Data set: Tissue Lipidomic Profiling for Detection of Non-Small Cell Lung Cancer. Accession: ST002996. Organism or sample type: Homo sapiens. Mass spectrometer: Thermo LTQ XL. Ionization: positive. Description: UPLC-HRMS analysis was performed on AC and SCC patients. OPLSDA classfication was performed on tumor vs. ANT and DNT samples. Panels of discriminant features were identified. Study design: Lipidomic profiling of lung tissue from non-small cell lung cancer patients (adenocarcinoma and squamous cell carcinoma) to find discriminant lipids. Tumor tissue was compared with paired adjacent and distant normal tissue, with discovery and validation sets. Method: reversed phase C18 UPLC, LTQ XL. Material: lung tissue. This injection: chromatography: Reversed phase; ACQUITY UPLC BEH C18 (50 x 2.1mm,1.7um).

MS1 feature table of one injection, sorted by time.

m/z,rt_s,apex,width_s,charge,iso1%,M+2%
121.115,935,2.6e3,14,-,-,-
663.567,937,9.0e3,11,1,56,-
646.605,937,5.6e3,11,-,-,-
103.112,937,4.5e3,11,-,-,-
209.152,937,3.8e3,62,-,-,-
619.521,937,3.2e3,18,-,-,-
137.045,937,2.9e3,18,-,-,-
240.143,937,2.8e3,51,-,-,-
829.710,940,4.4e4,14,1,62,12
658.605,940,1.6e4,9,-,-,-
205.087,940,7.2e3,16,-,-,-
846.296,940,6.5e3,9,-,-,-
236.114,940,3.8e3,51,-,-,-
101.095,940,3.3e3,18,-,-,-
338.330,940,2.6e3,25,-,-,-
206.088,940,2.5e3,14,-,-,-
642.598,942,3.3e4,12,1,48,-
647.553,942,3.0e4,9,1,38,-
647.566,942,1.1e4,12,-,-,-
54.102,942,4.1e3,50,-,-,-
634.644,944,2.9e4,12,1,30,-
812.646,944,9.8e3,12,-,-,-
274.275,944,8.3e3,7,-,-,-
407.335,944,7.1e3,18,-,-,-
136.061,944,3.8e3,9,-,-,-
710.627,944,2.8e3,16,-,-,-
158.963,947,1.2e4,21,-,-,-
168.123,947,6.8e3,9,-,-,-
184.171,947,6.8e3,44,-,-,-
332.151,947,5.8e3,16,-,-,-
408.270,947,4.5e3,23,-,-,-
138.090,947,3.5e3,23,-,-,-
194.116,947,3.2e3,30,-,-,-
60.453,947,2.8e3,14,-,-,-
83.046,949,1.0e4,25,-,-,-
413.269,949,5.9e3,21,-,-,-
684.609,949,5.6e3,23,-,-,-
872.702,949,4.4e3,9,-,-,-
429.384,949,3.9e3,16,-,-,-
220.038,949,2.1e3,18,-,-,-
676.654,951,1.9e4,9,1,56,-
197.363,951,4.0e3,16,-,-,-
843.726,954,4.2e4,7,1,33,-
632.627,954,2.8e4,9,-,-,-
88.111,954,1.6e4,41,-,-,-
199.337,954,1.6e4,34,-,-,-
694.677,954,9.6e3,9,-,-,-
429.898,954,8.6e3,21,-,-,-
708.694,954,7.6e3,16,-,-,-
694.688,954,5.9e3,14,-,-,-
709.712,954,5.6e3,7,-,-,-
1230.043,954,5.3e3,25,-,-,-
53.552,954,5.0e3,28,-,-,-
619.050,954,5.0e3,21,-,-,-
241.819,954,3.9e3,21,-,-,-
443.397,954,3.7e3,11,-,-,-
338.230,954,3.7e3,39,-,-,-
60.455,954,3.5e3,28,-,-,-
68.784,954,3.4e3,35,-,-,-
145.096,954,3.3e3,21,-,-,-
315.844,954,3.1e3,21,-,-,-
797.333,954,2.9e3,39,-,-,-
229.199,954,2.6e3,11,-,-,-
197.445,956,1.6e4,21,-,-,-
452.293,956,4.3e3,21,-,-,-
218.140,956,4.3e3,37,-,-,-
422.026,956,3.3e3,39,-,-,-
524.572,956,3.2e3,14,-,-,-
423.025,956,3.1e3,16,-,-,-
117.146,956,3.1e3,25,-,-,-
144.101,956,2.9e3,35,-,-,-
412.375,956,2.4e3,25,-,-,-
122.080,956,2.2e3,51,-,-,-
365.242,958,5.5e3,23,-,-,-
288.920,958,5.0e3,55,-,-,-
123.055,958,3.2e3,25,-,-,-
130.160,958,3.1e3,16,-,-,-
60.055,958,2.8e3,30,-,-,-
199.345,958,2.8e3,25,-,-,-
356.313,958,2.7e3,35,-,-,-
281.164,958,2.4e3,28,-,-,-
444.420,958,2.3e3,25,-,-,-
163.132,958,2.3e3,32,-,-,-
413.263,960,1.1e4,28,-,-,-
436.340,960,4.3e3,18,-,-,-
187.046,960,3.2e3,18,-,-,-
158.117,960,3.0e3,28,-,-,-
652.655,963,2.9e4,12,1,33,-
186.045,963,8.9e3,14,-,-,-
429.407,963,6.3e3,23,-,-,-
74.096,963,5.8e3,51,-,-,-
84.077,963,4.6e3,32,-,-,-
443.423,963,3.7e3,32,-,-,-
443.392,963,3.5e3,25,-,-,-
429.390,963,3.0e3,12,-,-,-
473.318,963,2.4e3,28,-,-,-
96.043,963,2.3e3,28,-,-,-
199.327,963,1.9e3,12,-,-,-
121.129,965,4.0e3,28,-,-,-
324.215,965,3.6e3,21,-,-,-
